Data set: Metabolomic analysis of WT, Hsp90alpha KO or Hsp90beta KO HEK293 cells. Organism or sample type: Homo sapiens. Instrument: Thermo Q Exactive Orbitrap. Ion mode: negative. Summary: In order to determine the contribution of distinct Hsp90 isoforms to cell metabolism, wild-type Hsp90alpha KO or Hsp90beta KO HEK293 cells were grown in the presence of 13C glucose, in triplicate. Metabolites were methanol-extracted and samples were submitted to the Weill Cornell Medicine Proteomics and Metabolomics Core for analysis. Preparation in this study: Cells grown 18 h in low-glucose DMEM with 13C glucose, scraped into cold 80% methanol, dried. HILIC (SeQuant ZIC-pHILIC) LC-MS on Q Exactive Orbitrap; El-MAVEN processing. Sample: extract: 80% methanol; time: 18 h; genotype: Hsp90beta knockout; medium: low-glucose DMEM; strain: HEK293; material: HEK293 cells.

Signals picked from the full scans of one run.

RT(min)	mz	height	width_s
15.05	583.178	2.9e4	20
15.07	464.968	9.1e4	36
15.07	386.043	6.8e4	14
15.07	139.999	3.6e4	252
15.07	239.067	3.0e4	49
15.07	154.999	2.7e4	29
15.10	162.031	5.3e4	252
15.10	323.146	4.5e4	22
15.10	363.981	4.0e4	25
15.10	193.035	2.5e4	23
15.12	304.061	7.3e4	21
15.14	458.948	5.5e4	31
15.14	119.039	4.0e4	25
15.14	186.965	3.1e4	36
15.14	142.026	2.6e4	17
15.16	368.999	5.3e4	21
15.18	412.882	1.0e5	30
15.18	373.013	8.9e4	25
15.18	308.057	3.6e4	123
15.18	532.841	3.5e4	18
15.18	486.950	2.7e4	29
15.20	314.905	3.0e5	31
15.20	376.023	8.2e4	25
15.20	287.110	4.3e4	17
15.20	372.009	4.1e4	23
15.20	375.019	3.5e4	21
15.20	412.870	2.9e4	35
15.23	274.887	6.7e4	23
15.23	203.057	5.8e4	23
15.23	307.080	4.4e4	78
15.23	188.056	4.0e4	62
15.23	177.031	2.9e4	63
15.23	183.066	2.8e4	22
15.25	434.864	7.3e4	22
15.25	156.925	6.7e4	39
15.25	404.054	5.0e4	34
15.25	119.030	4.3e4	53
15.25	456.847	3.2e4	21
15.25	325.065	2.9e4	8
15.25	323.016	2.8e4	14
15.27	385.016	7.7e4	22
15.27	243.075	7.4e4	17
15.27	175.025	5.0e4	23
15.27	113.989	3.8e4	250
15.27	91.031	3.0e4	32
15.27	148.033	2.8e4	15
15.27	185.091	2.5e4	13
15.29	265.057	3.4e5	19
15.29	227.101	1.6e5	21
15.29	336.887	1.5e5	28
15.29	347.060	6.7e4	22
15.29	191.029	6.3e4	15
15.29	178.051	3.4e4	168
15.29	232.902	2.8e4	18
15.29	236.931	2.6e4	32
15.29	303.087	2.6e4	13
15.31	154.928	2.0e5	129
15.31	444.070	9.5e4	14
15.31	542.047	5.8e4	12
15.31	146.095	4.8e4	18
15.31	520.065	3.7e4	14
15.33	304.079	3.1e5	14
15.35	402.056	8.6e4	15
15.38	286.068	3.3e4	10
15.38	85.004	2.5e4	21
15.40	157.014	3.1e4	138
15.40	347.013	2.8e4	8
15.40	164.957	2.6e4	13
15.42	138.014	2.5e4	49
15.44	340.995	8.7e4	28
15.44	343.002	8.4e4	31
15.44	163.051	2.7e4	127
15.46	641.947	6.5e4	19
15.46	646.963	3.6e4	15
15.46	91.050	3.3e4	162
15.48	273.002	1.0e5	23
15.48	153.019	4.6e4	284
15.50	301.483	3.0e5	21
15.50	524.993	2.4e5	17
15.50	130.061	1.2e5	10
15.50	138.031	5.2e4	257
15.50	119.039	3.9e4	19
15.50	624.981	3.2e4	14
15.50	180.067	2.8e4	150
15.50	546.976	2.7e4	15
15.53	442.017	2.9e5	19
15.53	271.473	2.9e5	19
15.53	267.962	2.2e5	50
15.53	273.981	1.9e5	19
15.53	272.978	7.3e4	15
15.53	619.965	4.6e4	18
15.53	606.986	3.3e4	14
15.53	545.972	3.2e4	13
15.53	162.996	2.7e4	15
15.55	303.992	1.9e5	21
15.55	447.034	1.9e5	18
15.55	543.966	1.2e5	18
15.55	548.983	7.7e4	17
15.55	279.022	7.3e4	23
15.55	272.471	3.6e4	14
